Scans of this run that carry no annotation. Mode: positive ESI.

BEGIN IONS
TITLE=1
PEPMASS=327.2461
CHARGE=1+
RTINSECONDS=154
310.317 999
106.091 371
272.050 207
312.323 196
END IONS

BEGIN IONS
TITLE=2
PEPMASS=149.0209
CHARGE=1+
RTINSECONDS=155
121.037 999
95.057 678
93.040 619
79.059 596
65.047 573
69.073 534
68.054 466
122.037 377
109.111 275
55.061 238
67.064 168
78.052 146
77.043 136
121.885 74
93.075 49
END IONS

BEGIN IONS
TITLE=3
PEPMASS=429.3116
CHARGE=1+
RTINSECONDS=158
429.307 999
213.239 298
89.055 262
192.135 244
270.329 220
106.073 195
291.119 168
163.100 134
107.050 133
197.133 131
337.318 95
57.070 89
354.325 63
355.329 47
320.229 20
END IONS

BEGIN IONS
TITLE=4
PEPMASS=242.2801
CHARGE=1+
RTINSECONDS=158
242.284 999
57.069 284
133.086 69
71.084 50
85.107 38
END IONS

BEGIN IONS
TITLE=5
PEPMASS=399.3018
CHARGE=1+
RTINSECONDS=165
399.306 999
327.209 31
355.205 21
310.296 19
177.124 19
207.171 9
END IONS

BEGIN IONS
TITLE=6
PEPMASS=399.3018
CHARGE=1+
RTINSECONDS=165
399.308 999
283.259 54
279.188 36
236.207 29
57.035 22
241.197 21
121.103 14
267.272 9
385.365 9
355.256 6
135.052 6
END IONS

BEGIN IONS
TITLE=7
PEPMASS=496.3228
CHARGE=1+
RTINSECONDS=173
256.264 999
258.262 163
239.076 134
479.393 129
423.967 120
377.144 104
481.313 88
425.298 83
219.145 82
128.081 70
207.034 47
88.077 44
493.756 37
256.989 37
END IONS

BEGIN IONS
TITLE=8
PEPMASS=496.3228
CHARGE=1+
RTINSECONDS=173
496.330 999
256.263 485
257.267 104
87.041 69
211.092 68
69.067 60
57.072 59
88.074 57
269.243 52
254.252 40
274.267 34
333.318 30
428.184 29
451.248 25
257.096 24
255.248 22
377.150 20
223.068 20
231.248 20
404.294 18
330.292 18
230.257 17
70.064 17
213.237 16
167.117 16
443.177 15
359.287 15
414.280 14
260.055 14
255.148 14
146.090 14
397.275 14
361.282 13
480.394 13
257.029 12
379.773 11
END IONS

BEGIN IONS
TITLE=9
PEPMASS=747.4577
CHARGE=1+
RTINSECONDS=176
747.463 999
80.058 63
77.037 37
116.049 29
317.149 21
715.412 20
616.356 14
695.948 11
END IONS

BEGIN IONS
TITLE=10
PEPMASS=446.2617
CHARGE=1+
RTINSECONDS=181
446.266 999
205.136 393
74.052 367
372.193 363
192.105 257
430.212 230
414.304 154
390.210 149
91.051 123
428.271 88
422.359 62
411.255 25
END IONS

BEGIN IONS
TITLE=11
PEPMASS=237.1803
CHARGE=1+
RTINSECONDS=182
237.180 999
135.113 428
205.200 194
225.206 139
END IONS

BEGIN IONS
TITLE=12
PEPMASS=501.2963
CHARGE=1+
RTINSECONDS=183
483.346 999
138.918 739
END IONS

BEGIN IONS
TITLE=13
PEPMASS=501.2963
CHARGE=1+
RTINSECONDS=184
241.101 999
311.284 721
89.059 531
316.295 442
501.292 428
229.066 381
282.052 365
487.384 339
139.073 331
295.143 235
447.364 183
400.242 111
262.072 52
END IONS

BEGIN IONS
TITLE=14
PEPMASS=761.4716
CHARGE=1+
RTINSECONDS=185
761.484 999
END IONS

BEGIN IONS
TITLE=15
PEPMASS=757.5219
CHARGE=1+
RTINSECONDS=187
757.526 999
654.442 99
672.468 62
691.459 56
430.292 55
461.333 35
186.891 34
151.902 25
747.618 23
END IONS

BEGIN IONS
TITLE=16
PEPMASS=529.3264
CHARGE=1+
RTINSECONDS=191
482.336 999
348.209 952
174.998 651
370.292 467
526.498 304
END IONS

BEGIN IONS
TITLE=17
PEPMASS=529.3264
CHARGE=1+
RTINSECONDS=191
118.083 999
154.083 666
163.083 406
356.073 389
529.330 379
85.097 376
375.119 371
283.125 369
135.093 367
210.111 353
362.212 299
382.264 259
223.094 236
323.290 222
238.082 205
251.159 172
139.117 160
319.166 72
254.154 55
END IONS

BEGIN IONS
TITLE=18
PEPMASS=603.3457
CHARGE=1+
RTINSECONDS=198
242.301 999
214.826 900
END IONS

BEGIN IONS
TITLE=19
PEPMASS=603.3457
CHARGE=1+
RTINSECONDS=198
173.845 999
406.689 473
223.057 378
468.404 331
152.930 290
599.994 290
83.087 223
END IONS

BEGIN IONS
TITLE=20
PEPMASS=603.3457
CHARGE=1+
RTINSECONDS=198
603.353 999
135.114 74
319.086 59
67.054 40
307.288 31
264.054 29
600.596 27
189.166 27
337.101 17
557.494 14
600.358 12
561.552 8
END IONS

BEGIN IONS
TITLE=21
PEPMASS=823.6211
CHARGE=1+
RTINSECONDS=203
823.632 999
549.359 10
165.134 8
568.258 7
651.377 6
783.225 6
690.967 6
820.495 5
END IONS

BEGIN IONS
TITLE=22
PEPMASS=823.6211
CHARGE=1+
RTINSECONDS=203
823.630 999
156.039 22
348.230 21
411.278 18
554.894 15
81.028 12
505.371 11
345.224 11
577.253 11
285.296 11
169.071 11
819.475 10
185.122 10
552.527 9
809.016 9
113.097 9
807.574 9
161.113 8
736.473 8
657.392 6
579.531 6
822.055 6
END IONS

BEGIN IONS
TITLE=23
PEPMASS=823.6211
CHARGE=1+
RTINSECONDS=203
549.366 999
129.998 633
505.367 558
667.548 449
57.068 446
123.037 433
532.386 417
67.055 362
87.080 350
193.048 336
281.146 309
473.409 275
537.488 260
511.419 253
125.097 252
397.171 242
113.139 242
639.386 237
555.407 226
740.488 224
739.479 217
207.132 212
667.484 209
506.391 203
569.376 201
684.004 201
819.512 195
505.312 191
738.488 189
243.939 182
431.365 181
299.292 177
695.465 172
758.521 168
END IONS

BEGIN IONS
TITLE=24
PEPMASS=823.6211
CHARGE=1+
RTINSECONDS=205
823.633 999
783.321 18
233.167 17
712.887 14
641.504 11
242.259 11
88.093 8
479.325 8
689.032 8
505.886 5
END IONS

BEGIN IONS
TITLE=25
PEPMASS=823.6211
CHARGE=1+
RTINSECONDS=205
823.629 999
315.293 60
306.246 38
281.186 35
102.097 33
401.297 30
505.371 23
233.168 22
59.047 20
142.028 17
511.421 16
271.261 14
85.100 13
582.544 11
788.062 10
738.474 10
819.626 10
311.173 9
592.438 9
818.712 8
493.365 7
370.269 5
END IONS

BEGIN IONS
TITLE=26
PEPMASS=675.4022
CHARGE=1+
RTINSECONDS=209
675.409 999
621.403 10
285.248 10
621.432 10
297.964 7
271.244 6
308.285 6
309.286 5
233.896 5
END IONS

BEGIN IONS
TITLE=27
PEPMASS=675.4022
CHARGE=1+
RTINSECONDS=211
675.412 999
518.428 112
257.101 82
656.451 72
316.156 43
661.431 35
673.275 24
673.107 19
END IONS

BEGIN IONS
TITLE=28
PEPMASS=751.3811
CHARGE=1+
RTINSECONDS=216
751.391 999
746.559 27
304.966 24
193.187 20
206.126 14
618.918 12
262.909 10
731.809 10
547.944 8
499.281 7
587.458 6
735.621 6
747.362 5
748.293 5
END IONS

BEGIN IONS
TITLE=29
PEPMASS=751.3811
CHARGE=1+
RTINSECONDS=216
185.113 999
169.082 854
57.069 764
182.064 732
356.065 708
421.230 702
91.056 679
509.367 575
451.173 544
715.424 490
437.089 415
226.943 381
227.234 369
749.793 348
712.833 339
87.041 300
746.937 291
623.394 268
645.082 216
596.908 200
611.749 195
END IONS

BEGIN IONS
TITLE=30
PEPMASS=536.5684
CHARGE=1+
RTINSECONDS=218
536.574 999
83.082 29
299.303 15
281.292 15
260.209 12
282.276 12
284.301 11
266.962 11
533.769 10
300.304 9
268.273 9
END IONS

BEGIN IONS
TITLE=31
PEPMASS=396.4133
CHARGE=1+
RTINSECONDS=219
396.417 999
57.071 240
263.981 188
291.990 147
END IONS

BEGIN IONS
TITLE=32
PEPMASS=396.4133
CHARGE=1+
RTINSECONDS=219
230.249 999
203.115 523
286.305 519
59.056 480
69.071 233
351.039 192
175.186 115
END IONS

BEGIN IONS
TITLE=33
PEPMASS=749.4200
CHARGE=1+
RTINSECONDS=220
749.427 999
734.412 16
681.132 12
709.347 10
END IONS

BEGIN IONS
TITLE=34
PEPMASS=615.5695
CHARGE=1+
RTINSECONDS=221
615.578 999
100.025 50
353.262 25
475.339 21
71.010 21
353.353 19
133.103 16
256.274 11
507.511 9
598.496 9
284.057 8
87.044 7
307.310 6
END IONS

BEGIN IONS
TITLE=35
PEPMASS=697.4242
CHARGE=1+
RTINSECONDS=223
697.430 999
545.710 170
111.114 165
261.711 92
391.316 57
533.455 55
694.362 36
668.798 35
274.282 20
559.512 20
681.393 18
END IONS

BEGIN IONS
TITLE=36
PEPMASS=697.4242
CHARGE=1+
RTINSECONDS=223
697.429 999
201.126 174
298.264 140
357.065 117
87.041 84
145.086 80
410.300 67
154.085 55
389.948 41
429.306 40
480.508 38
530.329 26
END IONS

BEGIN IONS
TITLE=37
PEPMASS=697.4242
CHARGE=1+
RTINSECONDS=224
89.005 999
107.015 782
105.000 688
697.434 685
427.291 460
57.071 453
433.817 391
441.202 330
230.250 319
533.319 272
383.312 260
645.352 195
95.014 185
221.156 129
681.584 108
646.524 104
123.113 88
655.434 74
END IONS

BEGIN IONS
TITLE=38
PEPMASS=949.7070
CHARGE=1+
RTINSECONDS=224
949.721 999
288.092 78
745.843 61
914.761 39
685.452 36
END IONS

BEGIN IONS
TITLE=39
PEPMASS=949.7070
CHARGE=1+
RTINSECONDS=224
949.718 999
649.438 209
745.903 198
287.318 189
508.953 151
401.940 127
286.305 95
176.172 85
405.978 82
633.441 82
564.333 66
764.589 65
748.952 60
946.896 60
911.743 44
774.970 34
913.781 21
END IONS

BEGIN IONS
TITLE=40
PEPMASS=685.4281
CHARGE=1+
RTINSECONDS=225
685.439 999
END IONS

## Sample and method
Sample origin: Antarctic bacteria
Instrument: Agilent QTOF
Treatment: sodium nitroprusside (SNP)
Dataset: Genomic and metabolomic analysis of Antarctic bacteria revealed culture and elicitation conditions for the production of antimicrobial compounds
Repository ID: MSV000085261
